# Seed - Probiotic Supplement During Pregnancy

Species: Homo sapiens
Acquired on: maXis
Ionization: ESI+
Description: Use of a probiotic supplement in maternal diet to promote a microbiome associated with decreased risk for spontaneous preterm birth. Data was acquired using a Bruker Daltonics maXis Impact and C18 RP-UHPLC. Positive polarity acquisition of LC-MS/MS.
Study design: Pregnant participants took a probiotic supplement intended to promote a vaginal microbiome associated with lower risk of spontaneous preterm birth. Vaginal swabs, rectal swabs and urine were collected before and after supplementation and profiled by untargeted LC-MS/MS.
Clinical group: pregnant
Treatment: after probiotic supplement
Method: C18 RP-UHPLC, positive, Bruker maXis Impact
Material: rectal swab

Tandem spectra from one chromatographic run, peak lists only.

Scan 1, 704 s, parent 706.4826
strong (>30%): 706.4834
medium (5-30%): 686.8010 687.1373 687.4724
weak (<5%): 365.1349 366.1357 687.8062 688.1416

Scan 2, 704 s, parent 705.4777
strong (>30%): 687.1360 705.4773
medium (5-30%): 365.1339 686.8028 687.4703 687.8060
weak (<5%): 158.9603 226.9482 366.1393 380.2449 389.2464 438.2896 688.1414 703.5201

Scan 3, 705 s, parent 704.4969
strong (>30%): 365.1339 686.8015 687.1366 687.4712
medium (5-30%): 226.9488 337.1009 366.1398 380.2440 505.3355 621.4191 679.4659 687.8058 688.1384
weak (<5%): 496.3339

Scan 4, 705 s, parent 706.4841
strong (>30%): 706.4843
medium (5-30%): 686.8024 687.1364
weak (<5%): 365.1345 366.1402 687.4723 687.8060

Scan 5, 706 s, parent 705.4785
strong (>30%): 705.4770
medium (5-30%): 365.1328 686.8015 687.1387 687.4708 687.8081
weak (<5%): 90.9752 226.9511 265.9592 337.1034 366.1383 409.2647 438.2871 505.3366

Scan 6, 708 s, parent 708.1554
strong (>30%): 706.1490 706.4835
medium (5-30%): 705.4778 705.8113
weak (<5%): 687.1369

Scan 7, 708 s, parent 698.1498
strong (>30%): 380.2469 409.2679 438.2874 467.3090 496.3304 525.3495 696.1326 696.4698
medium (5-30%): 389.2494 438.7872 447.2906 496.8301 525.8537 583.4003

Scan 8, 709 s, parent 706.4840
strong (>30%): 706.4835
weak (<5%): 365.1350 686.8046 687.1354 687.4719

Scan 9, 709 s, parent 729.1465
strong (>30%): 706.1489 706.4819 706.8182
medium (5-30%): 705.8102 707.1520 707.4879 725.5901
weak (<5%): 685.4376 687.1368 705.4747 707.8214 725.8231 726.5915

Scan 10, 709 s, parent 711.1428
strong (>30%): 686.8011 687.1337 687.4683 707.1507 707.4860 707.8202 708.1567 711.1432
medium (5-30%): 366.1402 687.8082 706.4843 706.8156 707.5866 708.5792

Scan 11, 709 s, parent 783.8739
strong (>30%): 783.8741
medium (5-30%): 706.1474 706.4819 706.8203
weak (<5%): 90.9737 226.9487 265.9609 337.1027 686.7951 687.1404 687.4689 707.4836 781.1827 782.1805

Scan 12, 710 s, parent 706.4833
strong (>30%): 706.4836
weak (<5%): 365.1363 686.8016 687.1379

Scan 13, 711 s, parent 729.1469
strong (>30%): 706.1494 706.4841 706.8184 707.1517
medium (5-30%): 707.4854
weak (<5%): 705.8137 707.8209 725.4942 725.5913 725.8297 726.5925

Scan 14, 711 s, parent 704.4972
strong (>30%): 226.9498 365.1345 496.3296 679.4615
medium (5-30%): 380.2456 409.2657 438.2868 447.2865 467.3083 505.3412 687.1434 687.4721 701.2401 701.4841

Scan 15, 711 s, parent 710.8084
strong (>30%): 707.1521 707.4860 707.8215
medium (5-30%): 686.8024 687.1398 706.4820 706.8171 708.1564 710.8093
weak (<5%): 365.1337 687.4720 707.5762 708.4888 708.5822

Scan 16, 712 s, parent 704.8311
strong (>30%): 226.9477 365.1351 389.2497 496.3293 496.8378 563.3749 686.7989 687.1390
medium (5-30%): 409.2672 438.2781 447.2913 467.3101 621.4163 701.4935

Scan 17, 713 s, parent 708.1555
strong (>30%): 706.1483 706.4830

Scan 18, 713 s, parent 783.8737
strong (>30%): 783.8723
medium (5-30%): 706.1513 706.4852 706.8184 707.1541 781.1909
weak (<5%): 90.9747 226.9515 265.9597 337.1037 686.7994 707.4832 725.1520 782.1860

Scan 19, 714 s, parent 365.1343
strong (>30%): 365.1332
medium (5-30%): 90.9748 158.9619
weak (<5%): 161.0172 243.0970

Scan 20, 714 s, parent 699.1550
strong (>30%): 117.0885 380.2458 389.2495 409.2650 409.7690 438.2857 438.7885 447.2918 467.3082 467.8088 496.3280 525.3502 525.8502 554.3714

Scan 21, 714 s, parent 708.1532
strong (>30%): 706.1481 706.4830

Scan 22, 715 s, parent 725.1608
strong (>30%): 706.1481 706.4822 706.8170 725.1583
medium (5-30%): 707.1501 707.4900
weak (<5%): 707.8188

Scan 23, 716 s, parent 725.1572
strong (>30%): 706.1492 706.4821 706.8175 725.1584
medium (5-30%): 707.1515 707.4871

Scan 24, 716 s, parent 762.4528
strong (>30%): 706.1486 706.4828 706.8176 707.1531
medium (5-30%): 226.9497 707.4851 707.8173
weak (<5%): 158.9617 758.8332 759.1739

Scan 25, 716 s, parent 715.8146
strong (>30%): 715.8148
medium (5-30%): 712.4755
weak (<5%): 90.9743 158.9617 226.9473 337.1047 379.2351 466.2998 700.1483 700.4663 700.8232 701.1547 712.1430 712.8096

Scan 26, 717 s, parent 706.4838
strong (>30%): 706.1492 706.4838 706.8182
weak (<5%): 705.8131

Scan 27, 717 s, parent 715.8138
strong (>30%): 715.8135
medium (5-30%): 700.1475 712.4795
weak (<5%): 115.0714 185.1161 226.9491 265.9586 379.2335 387.2411 408.2548 408.7606 700.4814 700.8077 712.1401

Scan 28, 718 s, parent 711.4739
strong (>30%): 707.8209 708.1575
medium (5-30%): 337.1039 365.1331 366.1376 706.8123 707.1506 707.4870 708.4886 708.5847 711.4756
weak (<5%): 686.7983 687.4735 706.4803

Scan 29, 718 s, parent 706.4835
strong (>30%): 706.1492 706.4838 706.8182

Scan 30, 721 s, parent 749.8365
strong (>30%): 706.1470 706.4863 706.8167 707.1505 725.1609 725.8284 749.8392
medium (5-30%): 226.9538 707.4884 707.8304 724.8257 725.4953 726.1617
weak (<5%): 726.5029

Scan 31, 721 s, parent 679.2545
strong (>30%): 337.1042 365.1349
medium (5-30%): 338.1057 366.1399 367.1393
weak (<5%): 90.9761 226.9516 409.2709

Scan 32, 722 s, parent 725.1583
strong (>30%): 706.1476 706.4825 706.8179 725.1584
medium (5-30%): 707.1527 707.4881

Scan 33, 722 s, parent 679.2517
strong (>30%): 337.1038 365.1334
medium (5-30%): 226.9489 338.1071 366.1353
weak (<5%): 158.9630 216.9180 467.3041 676.7873 677.1227

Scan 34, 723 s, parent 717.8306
strong (>30%): 715.4805 715.8137 716.1489
medium (5-30%): 700.4851
weak (<5%): 337.1000 408.2535 437.2820 466.2994 466.8006 495.3199 524.8391 554.3708 700.1402 700.8067

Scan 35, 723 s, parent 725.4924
strong (>30%): 706.1486 706.4827 706.8169 725.4943
medium (5-30%): 707.1504 707.4853
weak (<5%): 707.8280

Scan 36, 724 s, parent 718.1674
strong (>30%): 715.4806 715.8133 716.1470
medium (5-30%): 438.7839 466.2997 716.4820
weak (<5%): 115.0726 379.2384 387.2356 438.2872 467.3037 700.1471 700.4778 700.8145

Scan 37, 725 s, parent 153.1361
strong (>30%): 153.1363
medium (5-30%): 98.0779 125.1056
weak (<5%): 111.0907 137.1084

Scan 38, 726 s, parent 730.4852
strong (>30%): 706.1486 706.4819 706.8178 707.1503
medium (5-30%): 707.4869 726.8353 730.4879
weak (<5%): 707.8192 726.5002 727.1674

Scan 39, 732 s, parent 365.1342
strong (>30%): 90.9746 158.9622
medium (5-30%): 184.8866 226.9500 365.1334

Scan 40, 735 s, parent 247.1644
strong (>30%): 124.0844
medium (5-30%): 83.0579 106.0829 107.0591 125.0864 148.0852
weak (<5%): 149.0825 165.1103 228.2297
